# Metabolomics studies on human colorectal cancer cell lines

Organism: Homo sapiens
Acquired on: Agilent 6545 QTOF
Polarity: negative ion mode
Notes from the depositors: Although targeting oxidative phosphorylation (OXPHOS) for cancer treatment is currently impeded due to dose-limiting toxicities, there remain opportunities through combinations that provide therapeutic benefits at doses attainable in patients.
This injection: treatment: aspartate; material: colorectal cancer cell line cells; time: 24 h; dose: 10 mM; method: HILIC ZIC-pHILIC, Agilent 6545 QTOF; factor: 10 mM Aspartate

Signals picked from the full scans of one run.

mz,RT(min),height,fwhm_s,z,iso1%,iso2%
495.210,4.55,8.9e3,4,-,-,-
211.115,4.55,6.4e3,9,-,-,-
786.399,4.55,5.1e3,3,-,-,-
394.161,4.55,3.9e3,3,-,-,-
842.582,4.55,3.6e3,4,-,-,-
245.102,4.55,3.5e3,9,-,-,-
394.185,4.55,2.7e3,3,-,-,-
227.146,4.56,6.0e3,7,-,-,-
842.558,4.56,4.9e3,19,-,-,-
860.536,4.59,2.5e3,16,-,-,-
872.597,4.61,2.4e3,10,-,-,-
120.053,4.62,6.4e3,15,-,-,-
416.111,4.62,3.2e3,4,-,-,-
845.593,4.62,2.5e3,5,-,-,-
281.003,4.63,3.7e3,13,-,-,-
849.639,4.63,3.4e3,6,-,-,-
122.912,4.63,2.8e3,97,-,-,-
845.577,4.65,2.7e3,5,-,-,-
562.897,4.66,4.2e3,4,-,-,-
325.204,4.68,3.4e3,37,-,-,-
785.540,4.70,3.5e3,66,-,-,-
247.453,4.70,3.4e3,5,-,-,-
700.558,4.70,3.1e3,6,-,-,-
762.524,4.70,2.7e3,23,-,-,-
122.898,4.75,5.7e3,85,-,-,-
701.532,4.75,2.7e3,32,-,-,-
840.548,4.79,2.7e3,4,-,-,-
187.097,4.80,2.5e3,4,-,-,-
904.551,4.80,2.5e3,55,1,61,-
850.603,4.80,2.5e3,12,-,-,-
835.571,4.82,2.7e3,16,-,-,-
394.997,4.83,4.4e3,14,-,-,-
189.035,4.83,2.9e3,12,-,-,-
250.976,4.84,2.8e3,9,-,-,-
244.119,4.84,2.4e3,11,-,-,-
169.098,4.86,3.2e3,73,-,-,-
250.979,4.86,2.7e3,5,-,-,-
700.557,4.87,3.3e3,19,-,-,-
842.557,4.90,4.6e3,20,-,-,-
807.561,4.90,2.6e3,9,-,-,-
850.605,4.90,2.5e3,14,-,-,-
213.112,4.91,2.7e3,29,-,-,-
766.567,4.92,7.6e3,8,-,-,-
872.610,4.92,2.4e3,14,-,-,-
560.899,4.95,8.6e3,11,-,-,-
444.995,4.96,4.0e3,21,-,-,-
847.632,4.96,4.0e3,6,-,-,-
112.028,4.96,2.6e3,78,-,-,-
562.899,4.97,4.2e3,10,-,-,-
644.988,5.01,2.5e3,4,-,-,-
767.570,5.02,3.3e3,7,-,-,-
267.179,5.02,2.5e3,20,-,-,-
418.098,5.04,4.9e3,5,-,-,-
416.111,5.05,3.0e3,22,-,-,-
847.642,5.06,3.5e3,32,-,-,-
227.146,5.06,3.4e3,18,-,-,-
762.505,5.07,2.4e3,5,-,-,-
834.575,5.07,2.3e3,4,-,-,-
268.009,5.09,2.3e3,62,-,-,-
444.995,5.10,4.3e3,17,-,-,-
394.998,5.10,3.7e3,5,-,-,-
188.052,5.10,2.6e3,64,-,-,-
644.986,5.13,2.6e3,5,-,-,-
303.143,5.13,2.4e3,8,-,-,-
112.015,5.15,5.2e3,74,-,-,-
144.045,5.15,3.1e3,76,-,-,-
303.147,5.16,2.5e3,11,-,-,-
603.987,5.17,2.5e3,14,-,-,-
203.092,5.22,2.3e3,38,-,-,-
188.035,5.24,4.0e3,74,-,-,-
191.017,5.26,2.6e3,52,-,-,-
60.993,5.27,3.2e3,77,-,-,-
842.555,5.27,2.7e3,28,-,-,-
257.083,5.32,3.1e3,55,-,-,-
223.188,5.32,2.3e3,34,-,-,-
250.980,5.35,2.6e3,13,-,-,-
196.028,5.40,7.4e3,41,-,-,-
326.030,5.40,3.8e3,5,-,-,-
494.992,5.42,3.8e3,9,-,-,-
196.045,5.42,3.6e3,48,-,-,-
342.046,5.42,2.7e3,7,-,-,-
189.032,5.43,3.5e3,91,-,-,-
311.188,5.43,3.2e3,30,-,-,-
154.037,5.46,2.7e3,86,-,-,-
250.977,5.48,2.9e3,15,-,-,-
297.164,5.48,2.7e3,10,-,-,-
766.566,5.50,3.8e3,11,-,-,-
416.112,5.52,4.5e3,32,-,-,-
603.986,5.52,2.6e3,11,-,-,-
190.053,5.57,8.0e3,62,-,-,-
342.026,5.57,5.0e3,37,-,-,-
293.196,5.57,2.9e3,14,-,-,-
190.070,5.59,3.2e3,68,-,-,-
544.992,5.60,3.3e3,9,-,-,-
433.067,5.60,2.6e3,148,-,-,-
418.099,5.61,5.8e3,20,-,-,-
247.462,5.61,3.8e3,4,-,-,-
562.900,5.62,3.6e3,6,-,-,-
494.993,5.63,3.8e3,6,-,-,-
76.970,5.66,5.0e3,109,-,-,-
120.053,5.69,6.1e3,20,-,-,-
766.567,5.71,2.8e3,7,1,53,-
172.958,5.72,3.0e3,60,-,-,-
171.066,5.75,3.1e3,53,-,-,-
173.045,5.77,4.0e3,38,-,-,-
342.046,5.77,3.2e3,21,-,-,-
418.098,5.78,5.9e3,10,-,-,-
799.134,5.79,2.8e3,103,-,-,-
373.104,5.80,2.6e3,19,-,-,-
247.456,5.84,4.7e3,10,-,-,-
172.990,5.86,3.9e3,76,-,-,-
164.035,5.86,3.9e3,68,-,-,-
766.569,5.86,3.0e3,5,-,-,-
342.025,5.87,6.3e3,62,-,-,-
233.039,5.87,3.5e3,124,-,-,-
122.968,5.90,3.4e3,73,-,-,-
252.034,5.92,1.2e4,74,-,-,-
120.053,5.92,5.9e3,16,-,-,-
339.220,5.92,2.5e3,13,-,-,-
247.451,5.93,4.9e3,4,-,-,-
744.582,5.94,2.7e3,5,-,-,-
603.986,5.94,2.5e3,11,-,-,-
208.025,5.95,2.6e3,43,-,-,-
444.995,5.96,3.9e3,34,-,-,-
295.002,5.98,2.4e3,14,-,-,-
394.998,5.99,4.3e3,57,-,-,-
352.098,6.01,5.6e3,24,-,-,-
247.456,6.01,4.6e3,5,-,-,-
253.017,6.01,4.4e3,49,-,-,-
293.196,6.01,3.3e3,30,-,-,-
373.104,6.02,2.5e3,9,-,-,-
331.001,6.03,2.9e3,28,-,-,-
250.978,6.05,3.4e3,34,-,-,-
848.638,6.08,3.3e3,20,-,-,-
98.956,6.08,2.8e3,285,-,-,-
325.046,6.08,2.4e3,37,-,-,-
416.111,6.10,5.4e3,10,-,-,-
326.187,6.12,3.2e3,38,-,-,-
494.993,6.15,4.2e3,15,-,-,-
251.030,6.16,3.2e3,76,-,-,-
594.989,6.19,3.0e3,24,-,-,-
436.109,6.22,3.1e3,10,-,-,-
471.966,6.23,3.9e3,32,-,-,-
544.993,6.23,3.2e3,12,-,-,-
742.568,6.23,2.4e3,14,-,-,-
560.900,6.24,4.8e3,5,-,-,-
394.998,6.25,4.6e3,7,-,-,-
326.031,6.29,4.4e3,67,-,-,-
344.041,6.29,3.8e3,80,-,-,-
76.981,6.31,2.8e3,122,-,-,-
436.087,6.32,6.7e3,100,-,-,-
347.103,6.33,2.6e3,80,-,-,-
444.994,6.34,4.3e3,14,-,-,-
344.062,6.34,2.4e3,11,-,-,-
342.047,6.39,2.5e3,8,-,-,-
498.977,6.42,2.5e3,15,-,-,-
141.924,6.43,3.5e3,103,-,-,-
250.981,6.45,2.8e3,3,-,-,-
603.987,6.46,2.8e3,14,-,-,-
848.638,6.47,3.6e3,20,-,-,-
108.997,6.47,3.2e3,55,-,-,-
255.086,6.49,3.0e3,32,-,-,-
380.999,6.49,2.8e3,24,-,-,-
352.097,6.51,7.4e3,22,-,-,-
394.998,6.51,4.4e3,5,-,-,-
471.966,6.54,4.8e3,7,-,-,-
189.031,6.55,4.3e3,106,-,-,-
247.462,6.58,5.0e3,6,-,-,-
434.121,6.58,3.7e3,6,-,-,-
848.637,6.59,4.1e3,15,-,-,-
828.990,6.60,3.1e3,705,-,-,-
434.099,6.63,6.9e3,83,-,-,-
766.567,6.64,3.9e3,10,-,-,-
436.110,6.64,3.2e3,11,-,-,-
135.985,6.66,6.7e3,43,-,-,-
560.900,6.66,5.3e3,6,-,-,-
326.031,6.66,3.9e3,4,-,-,-
284.267,6.66,2.7e3,60,-,-,-
120.053,6.67,5.9e3,33,-,-,-
115.920,6.67,3.3e3,60,-,-,-
60.994,6.67,2.4e3,11,-,-,-
416.112,6.68,5.3e3,15,-,-,-
1044.932,6.68,2.4e3,128,-,-,-
391.093,6.69,2.9e3,116,-,-,-
283.263,6.74,1.2e4,68,-,-,-
256.236,6.74,2.3e3,47,-,-,-
283.283,6.78,6.0e3,68,-,-,-
255.232,6.79,1.1e4,61,-,-,-
997.013,6.79,9.8e3,71,-,-,-
255.252,6.79,5.4e3,66,-,-,-
267.162,6.79,2.4e3,5,-,-,-
135.971,6.81,1.2e4,44,-,-,-
118.016,6.81,2.7e3,34,-,-,-
364.893,6.82,2.4e3,35,-,-,-
244.985,6.83,9.0e3,264,-,-,-
247.456,6.83,5.3e3,6,-,-,-
807.990,6.83,3.2e3,701,-,-,-
240.160,6.83,2.4e3,20,-,-,-
294.982,6.84,6.9e3,411,-,-,-
245.004,6.84,5.3e3,93,-,-,-
344.999,6.84,5.3e3,145,-,-,-
250.976,6.84,3.5e3,28,-,-,-
199.006,6.84,2.8e3,47,-,-,-
281.002,6.85,5.2e3,67,-,-,-
108.020,6.85,3.5e3,41,-,-,-
325.046,6.86,2.5e3,41,-,-,-
247.463,6.87,5.2e3,7,-,-,-
149.994,6.87,2.7e3,57,-,-,-
418.098,6.90,6.9e3,7,-,-,-
603.987,6.90,2.8e3,9,-,-,-
326.051,6.90,2.6e3,28,-,-,-
100.961,6.90,2.4e3,16,-,-,-
90.021,6.92,4.5e3,141,-,-,-
394.976,6.93,1.1e4,676,-,-,-
394.998,6.94,5.8e3,49,-,-,-
295.002,6.94,3.6e3,125,-,-,-
434.122,6.94,3.5e3,9,-,-,-
331.001,6.95,3.5e3,37,-,-,-
344.978,6.96,1.1e4,585,-,-,-
130.992,6.96,7.6e3,58,-,-,-
293.196,6.96,4.0e3,51,-,-,-
194.988,6.97,9.1e3,49,-,-,-
250.978,6.97,3.9e3,43,-,-,-
189.047,6.97,2.4e3,32,-,-,-
372.098,6.99,3.5e3,91,-,-,-
258.940,6.99,2.5e3,14,-,-,-
444.972,7.00,1.2e4,375,-,-,-
90.010,7.00,9.5e3,191,-,-,-
312.171,7.00,3.5e3,68,-,-,-
329.114,7.00,3.2e3,124,-,-,-
352.097,7.01,8.2e3,26,-,-,-
262.988,7.01,3.2e3,114,-,-,-
380.998,7.01,2.8e3,42,-,-,-
436.109,7.01,2.6e3,12,-,-,-
861.547,7.01,2.5e3,35,-,-,-
326.187,7.02,3.4e3,41,-,-,-
96.009,7.02,2.9e3,14,-,-,-
494.992,7.03,5.8e3,14,-,-,-
498.977,7.03,4.2e3,33,-,-,-
265.150,7.03,3.2e3,5,-,-,-
195.004,7.04,5.0e3,55,-,-,-
373.104,7.04,3.0e3,64,-,-,-
111.013,7.04,2.5e3,41,-,-,-
265.147,7.05,3.5e3,66,-,-,-
874.613,7.05,2.9e3,28,-,-,-
325.204,7.07,8.0e3,68,-,-,-
418.099,7.07,6.8e3,4,-,-,-
430.973,7.07,5.2e3,51,-,-,-
599.156,7.07,3.6e3,68,-,-,-
700.527,7.07,2.9e3,16,-,-,-
339.199,7.08,7.6e3,76,-,-,-
197.958,7.08,2.9e3,11,-,-,-
240.142,7.08,2.4e3,27,-,-,-
498.952,7.09,8.9e3,43,-,-,-
311.188,7.09,8.1e3,76,-,-,-
111.000,7.09,4.2e3,65,-,-,-
876.680,7.09,2.4e3,28,-,-,-
198.971,7.10,4.4e3,15,-,-,-
165.000,7.10,4.0e3,22,-,-,-
339.220,7.10,3.9e3,67,-,-,-
112.999,7.10,3.9e3,19,-,-,-
331.001,7.10,3.6e3,22,-,-,-
60.993,7.10,3.2e3,15,-,-,-
297.152,7.11,6.6e3,51,-,-,-
603.986,7.11,3.1e3,16,-,-,-
765.565,7.12,3.1e3,82,-,-,-
743.541,7.12,2.9e3,93,-,-,-
138.987,7.12,2.4e3,15,-,-,-
258.921,7.13,6.9e3,15,-,-,-
112.985,7.13,6.5e3,20,-,-,-
848.638,7.13,4.8e3,18,-,-,-
1007.000,7.13,3.2e3,51,-,-,-
302.927,7.13,2.9e3,18,-,-,-
544.966,7.14,1.1e4,604,-,-,-
987.011,7.14,8.8e3,48,-,-,-
164.984,7.14,7.3e3,22,-,-,-
498.977,7.14,4.3e3,4,-,-,-
163.987,7.14,3.8e3,21,-,-,-
122.968,7.14,3.5e3,19,-,-,-
258.940,7.14,3.4e3,7,-,-,-
242.961,7.14,3.4e3,22,-,-,-
144.992,7.14,3.3e3,20,-,-,-
597.300,7.14,2.7e3,5,-,-,-
280.983,7.16,1.1e4,537,-,-,-
198.954,7.16,8.8e3,16,-,-,-
114.936,7.16,3.3e3,11,-,-,-
426.838,7.16,2.6e3,5,-,-,-
330.980,7.17,7.3e3,645,-,-,-
196.028,7.17,5.8e3,7,-,-,-
131.007,7.17,4.1e3,57,-,-,-
196.045,7.17,2.8e3,5,-,-,-
240.160,7.17,2.5e3,17,-,-,-
391.004,7.17,2.4e3,3,-,-,-
599.318,7.17,2.4e3,5,-,-,-
115.076,7.18,1.0e4,3,-,-,-
375.030,7.18,9.5e3,5,-,-,-
388.990,7.18,8.3e3,9,-,-,-
231.004,7.18,7.6e3,200,-,-,-
115.090,7.18,5.5e3,5,-,-,-
66.020,7.18,5.1e3,35,-,-,-
300.119,7.18,4.6e3,7,-,-,-
375.053,7.18,4.5e3,5,-,-,-
94.005,7.18,3.6e3,39,-,-,-
147.042,7.18,3.6e3,5,-,-,-
356.051,7.18,3.4e3,5,-,-,-
154.087,7.18,2.7e3,28,-,-,-
341.159,7.19,1.2e4,3,1,21,-
127.053,7.19,1.1e4,3,-,-,-
143.020,7.19,1.1e4,3,-,-,-
241.144,7.19,1.0e4,5,-,-,-
156.005,7.19,9.3e3,3,-,-,-
66.010,7.19,9.1e3,39,-,-,-
227.146,7.19,8.6e3,4,-,-,-
171.065,7.19,8.1e3,3,-,-,-
173.081,7.19,7.7e3,4,-,-,-
83.050,7.19,7.2e3,3,-,-,-
729.086,7.19,7.0e3,4,-,-,-
157.050,7.19,6.8e3,4,-,-,-
290.990,7.19,6.7e3,3,-,-,-
341.182,7.19,6.1e3,3,-,-,-
229.070,7.19,6.1e3,5,-,-,-
213.076,7.19,5.8e3,3,-,-,-
101.060,7.19,5.5e3,3,-,-,-
115.040,7.19,5.2e3,3,-,-,-
241.162,7.19,4.9e3,4,-,-,-
172.986,7.19,4.8e3,4,-,-,-
211.097,7.19,4.6e3,3,-,-,-
185.080,7.19,4.5e3,4,-,-,-
123.045,7.19,4.4e3,3,-,-,-
199.060,7.19,4.4e3,3,-,-,-
260.128,7.19,4.3e3,8,-,-,-
228.158,7.19,4.0e3,3,-,-,-
156.021,7.19,3.9e3,3,-,-,-
223.108,7.19,3.9e3,5,-,-,-
99.045,7.19,3.7e3,5,-,-,-
397.197,7.19,3.5e3,4,-,-,-
300.144,7.19,3.4e3,4,-,-,-
226.108,7.19,3.4e3,3,-,-,-
83.062,7.19,3.4e3,3,-,-,-
148.042,7.19,3.3e3,3,-,-,-
157.065,7.19,3.2e3,3,-,-,-
155.071,7.19,3.1e3,5,-,-,-
344.149,7.19,3.1e3,3,-,-,-
242.175,7.19,3.0e3,9,-,-,-
260.148,7.19,3.0e3,4,-,-,-
197.082,7.19,2.9e3,4,-,-,-
375.164,7.19,2.8e3,4,-,-,-
269.138,7.19,2.7e3,4,-,-,-
271.154,7.19,2.7e3,3,-,-,-
327.143,7.19,2.6e3,3,-,-,-
271.079,7.19,2.6e3,3,-,-,-
199.096,7.19,2.5e3,7,-,-,-
111.045,7.19,2.5e3,3,-,-,-
215.055,7.19,2.4e3,4,-,-,-
156.996,7.20,1.2e4,3,-,-,-
203.092,7.20,1.0e4,4,-,-,-
243.123,7.20,1.0e4,3,-,-,-
187.061,7.20,1.0e4,4,-,-,-
748.219,7.20,9.4e3,3,1,48,-
192.066,7.20,9.3e3,3,-,-,-
229.109,7.20,8.6e3,4,-,-,-
303.166,7.20,8.3e3,3,-,-,-
257.139,7.20,8.0e3,3,-,-,-
289.149,7.20,8.0e3,4,-,-,-
243.159,7.20,7.5e3,3,-,-,-
131.034,7.20,7.2e3,3,-,-,-
319.138,7.20,7.2e3,3,-,-,-
201.077,7.20,6.9e3,4,-,-,-
188.092,7.20,6.6e3,3,-,-,-
143.035,7.20,6.5e3,4,-,-,-
245.102,7.20,6.3e3,3,-,-,-
231.086,7.20,6.1e3,3,-,-,-
694.341,7.20,6.1e3,4,1,37,-
125.004,7.20,5.9e3,3,-,-,-
217.107,7.20,5.8e3,4,-,-,-
214.145,7.20,5.8e3,3,-,-,-
215.093,7.20,5.8e3,4,-,-,-
281.002,7.20,5.6e3,51,-,-,-
185.045,7.20,5.6e3,4,-,-,-
233.103,7.20,5.6e3,4,-,-,-
117.055,7.20,5.6e3,3,-,-,-
333.155,7.20,5.4e3,3,-,-,-
309.101,7.20,5.4e3,5,-,-,-
141.056,7.20,5.3e3,3,-,-,-
203.110,7.20,5.2e3,4,-,-,-
200.129,7.20,5.1e3,3,-,-,-
1030.350,7.20,5.0e3,5,1,52,-
79.958,7.20,4.6e3,3,-,-,-
261.133,7.20,4.5e3,5,-,-,-
113.060,7.20,4.3e3,5,-,-,-
158.082,7.20,4.2e3,3,-,-,-
87.008,7.20,4.1e3,11,-,-,-
331.139,7.20,4.1e3,3,-,-,-
187.095,7.20,3.9e3,3,-,-,-
143.071,7.20,3.9e3,3,-,-,-
159.102,7.20,3.9e3,3,-,-,-
89.024,7.20,3.7e3,5,-,-,-
347.169,7.20,3.6e3,3,-,-,-
345.154,7.20,3.6e3,4,-,-,-
183.066,7.20,3.6e3,6,-,-,-
